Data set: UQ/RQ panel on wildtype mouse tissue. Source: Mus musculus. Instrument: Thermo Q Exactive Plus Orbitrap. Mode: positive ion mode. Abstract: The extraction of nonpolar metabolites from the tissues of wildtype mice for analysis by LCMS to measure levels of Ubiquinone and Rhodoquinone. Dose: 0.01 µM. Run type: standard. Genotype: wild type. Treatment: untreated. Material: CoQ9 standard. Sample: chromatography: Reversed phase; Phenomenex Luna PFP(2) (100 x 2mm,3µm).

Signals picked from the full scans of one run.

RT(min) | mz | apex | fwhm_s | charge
0.03 | 761.6 | 7.7e4 | 1 | -
0.06 | 760.6 | 1.7e5 | 11 | 1
0.06 | 812.6 | 5.9e4 | 14 | -
0.10 | 786.6 | 2.7e5 | 3 | -
0.10 | 627.5 | 1.1e5 | 1 | -
0.13 | 761.6 | 7.9e4 | 2 | -
0.13 | 758.6 | 6.3e4 | 1 | -
0.15 | 786.6 | 2.5e5 | 1 | -
0.16 | 758.6 | 6.4e4 | 6 | -
0.17 | 761.6 | 8.3e4 | 3 | -
0.20 | 786.6 | 2.6e5 | 3 | -
0.22 | 812.6 | 5.8e4 | 19 | -
0.23 | 786.6 | 2.5e5 | 2 | -
0.24 | 761.6 | 7.6e4 | 1 | -
0.27 | 760.6 | 1.7e5 | 7 | 1
0.27 | 758.6 | 6.1e4 | 2 | -
0.28 | 761.6 | 7.9e4 | 1 | -
0.29 | 836.5 | 7.0e4 | 10 | -
0.29 | 663.5 | 5.9e4 | 2 | -
0.29 | 812.6 | 5.8e4 | 10 | -
0.30 | 786.6 | 2.5e5 | 9 | -
0.31 | 758.6 | 6.5e4 | 2 | -
0.32 | 836.5 | 6.8e4 | 3 | -
0.35 | 758.6 | 6.3e4 | 1 | -
0.35 | 761.6 | 7.8e4 | 1 | -
0.37 | 761.6 | 7.4e4 | 1 | -
0.38 | 836.5 | 6.5e4 | 1 | -
0.40 | 758.6 | 6.0e4 | 2 | -
0.40 | 761.6 | 7.4e4 | 2 | -
0.44 | 758.6 | 7.6e4 | 1 | -
0.44 | 812.6 | 6.6e4 | 8 | -
0.44 | 627.5 | 1.3e5 | 1 | -
0.46 | 627.5 | 1.4e5 | 1 | -
0.46 | 761.6 | 1.2e5 | 2 | -
0.47 | 786.6 | 4.9e5 | 3 | -
0.47 | 760.6 | 3.3e5 | 7 | 1
0.47 | 627.5 | 1.5e5 | 1 | 1
0.47 | 812.6 | 1.0e5 | 3 | -
0.47 | 836.5 | 1.1e5 | 9 | -
0.47 | 758.6 | 1.0e5 | 5 | -
0.47 | 663.5 | 7.1e4 | 5 | -
0.49 | 786.6 | 2.9e5 | 1 | -
0.50 | 761.6 | 9.1e4 | 1 | -
0.51 | 627.5 | 1.3e5 | 1 | -
0.52 | 761.6 | 7.8e4 | 1 | -
0.54 | 786.6 | 2.6e5 | 4 | -
0.54 | 627.5 | 1.3e5 | 3 | -
0.54 | 761.6 | 8.0e4 | 2 | -
0.54 | 904.6 | 6.5e4 | 47 | -
0.64 | 786.6 | 2.1e5 | 2 | -
0.65 | 627.5 | 1.1e5 | 6 | -
0.65 | 812.6 | 5.5e4 | 7 | -
0.66 | 761.6 | 7.2e4 | 4 | -
0.66 | 627.5 | 1.1e5 | 1 | -
0.67 | 616.5 | 7.2e4 | 2 | 1
0.67 | 786.6 | 2.4e5 | 2 | -
0.67 | 758.6 | 6.3e4 | 4 | -
0.67 | 760.6 | 1.7e5 | 7 | 1
0.67 | 836.5 | 6.4e4 | 7 | -
0.69 | 627.5 | 1.1e5 | 2 | -
0.69 | 812.6 | 5.6e4 | 5 | -
0.70 | 758.6 | 6.1e4 | 3 | -
0.71 | 761.6 | 7.2e4 | 1 | -
0.73 | 761.6 | 7.2e4 | 3 | -
0.74 | 812.6 | 5.4e4 | 28 | -
0.75 | 663.5 | 5.7e4 | 13 | -
0.76 | 786.6 | 2.3e5 | 4 | -
0.76 | 758.6 | 6.2e4 | 2 | -
0.80 | 786.6 | 2.4e5 | 1 | -
0.80 | 758.6 | 6.5e4 | 3 | -
0.80 | 760.6 | 1.6e5 | 14 | 1
0.83 | 758.6 | 6.1e4 | 3 | -
0.87 | 627.5 | 1.1e5 | 1 | -
0.88 | 768.5 | 5.7e5 | 1 | -
0.88 | 627.5 | 1.1e5 | 1 | -
0.88 | 752.5 | 8.4e4 | 1 | -
0.88 | 774.5 | 1.4e5 | 1 | -
0.88 | 761.6 | 6.8e4 | 1 | -
0.88 | 786.6 | 2.4e5 | 5 | -
0.89 | 768.5 | 1.1e6 | 2 | 1
0.89 | 773.5 | 4.4e5 | 2 | 1
0.89 | 751.5 | 3.3e5 | 1 | 1
0.89 | 796.6 | 1.1e5 | 2 | 1
0.89 | 836.5 | 7.0e4 | 27 | -
0.89 | 789.5 | 6.0e4 | 2 | 1
0.89 | 758.6 | 5.7e4 | 1 | -
0.90 | 627.5 | 1.2e5 | 3 | -
0.91 | 708.5 | 5.7e4 | 2 | 1
0.91 | 812.6 | 5.7e4 | 30 | -
0.92 | 761.6 | 7.6e4 | 3 | -
0.92 | 789.6 | 8.4e4 | 5 | -
0.94 | 664.5 | 8.2e4 | 3 | 1
0.96 | 620.4 | 7.6e4 | 2 | 1
0.97 | 786.6 | 2.4e5 | 3 | -
0.97 | 758.6 | 5.8e4 | 3 | -
0.97 | 627.5 | 1.2e5 | 7 | -
0.97 | 663.5 | 5.5e4 | 4 | -
0.99 | 761.6 | 7.3e4 | 3 | -
1.00 | 760.6 | 1.5e5 | 1 | 1
1.01 | 789.6 | 8.3e4 | 20 | -
